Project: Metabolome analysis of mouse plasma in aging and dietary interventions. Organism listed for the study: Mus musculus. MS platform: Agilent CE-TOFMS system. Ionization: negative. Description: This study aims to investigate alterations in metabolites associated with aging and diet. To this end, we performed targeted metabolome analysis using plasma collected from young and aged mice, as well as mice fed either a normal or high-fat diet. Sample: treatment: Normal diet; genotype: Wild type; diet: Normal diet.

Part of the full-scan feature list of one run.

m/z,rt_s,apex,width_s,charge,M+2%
60.283,916,5.5e3,7,-,-
60.880,916,2.5e3,6,-,-
58.891,917,4.0e3,10,-,-
61.089,917,3.1e3,15,-,-
61.750,917,1.5e3,6,-,-
94.992,917,1.9e3,17,-,-
118.438,917,1.8e3,6,-,-
60.166,918,6.6e3,9,-,-
60.917,918,2.5e3,4,-,-
118.298,918,1.9e3,5,-,-
121.804,918,1.4e3,6,-,-
59.949,919,7.3e3,7,-,-
58.789,919,4.2e3,7,-,-
61.495,919,1.8e3,7,-,-
61.883,919,1.3e3,6,-,-
58.937,920,4.7e3,9,-,-
92.224,920,4.1e3,9,-,-
92.290,921,3.5e3,5,-,-
120.600,921,3.6e3,5,-,-
118.971,921,1.7e3,7,-,-
120.791,922,2.8e3,5,-,-
72.995,922,1.4e3,44,-,-
121.142,923,2.6e3,7,-,-
118.274,923,2.0e3,6,-,-
118.337,923,1.9e3,9,-,-
61.454,923,1.7e3,7,-,-
118.704,923,1.7e3,7,-,-
58.967,923,4.3e3,7,-,-
60.636,923,3.4e3,3,-,-
152.063,923,1.7e3,15,-,-
124.035,924,1.9e3,11,-,-
60.749,925,3.1e3,4,-,-
106.021,925,1.9e3,15,-,-
123.989,925,1.5e3,7,-,-
58.709,925,4.2e3,3,-,-
120.510,925,4.0e3,5,-,-
92.262,925,3.7e3,4,-,-
94.996,925,1.7e3,5,-,-
61.117,926,2.6e3,5,-,-
121.399,926,2.0e3,8,-,-
682.030,926,1.4e3,9,-,-
92.447,927,2.3e3,6,-,-
119.942,927,6.8e3,4,-,-
60.184,927,6.7e3,5,-,-
94.016,927,4.6e3,83,-,-
61.792,927,1.5e3,5,-,-
59.913,928,8.1e3,5,-,-
118.526,928,1.8e3,7,-,-
92.229,929,4.2e3,6,-,-
135.032,929,5.3e3,11,-,-
120.382,929,4.6e3,6,-,-
92.665,930,1.4e3,5,-,-
121.778,931,1.4e3,6,-,-
152.059,931,1.6e3,26,-,-
62.031,932,2.5e3,4,-,-
61.417,932,1.9e3,7,-,-
65.999,932,1.5e3,30,-,-
58.646,933,3.8e3,7,-,-
194.988,934,2.9e3,9,-,-
106.024,934,2.1e3,10,-,-
344.983,934,1.5e3,17,-,-
121.881,934,1.4e3,9,-,-
61.883,935,1.5e3,7,-,-
121.791,935,1.5e3,5,-,-
60.491,935,4.0e3,7,-,-
92.514,935,2.1e3,7,-,-
94.991,936,2.2e3,21,-,-
118.103,936,1.9e3,6,-,-
58.580,937,3.4e3,7,-,-
60.853,937,2.6e3,5,-,-
117.055,937,2.2e3,20,-,-
118.210,937,1.9e3,6,-,-
117.984,937,1.7e3,5,-,-
344.977,937,1.6e3,9,-,-
58.865,937,4.2e3,7,-,-
92.671,937,1.5e3,11,-,-
120.644,938,3.1e3,8,-,-
61.750,938,1.6e3,8,-,-
118.349,939,2.0e3,13,-,-
61.792,939,1.4e3,5,-,-
60.953,939,2.5e3,7,-,-
123.990,939,1.9e3,14,-,-
89.024,939,1.6e3,9,-,-
118.792,939,1.6e3,7,-,-
60.790,940,2.8e3,7,-,-
150.047,940,1.9e3,70,-,-
62.241,940,1.3e3,3,-,-
194.983,941,3.3e3,3,-,-
92.503,941,2.1e3,4,-,-
124.040,941,1.7e3,11,-,-
121.932,941,1.4e3,13,-,-
92.391,941,2.8e3,7,-,-
61.431,942,1.9e3,3,-,-
92.710,942,1.3e3,8,-,-
58.971,943,4.4e3,5,-,-
92.224,943,4.3e3,5,-,-
121.547,943,1.8e3,6,-,-
73.030,943,1.4e3,96,-,-
682.021,943,1.4e3,13,-,-
118.615,943,1.8e3,7,-,-
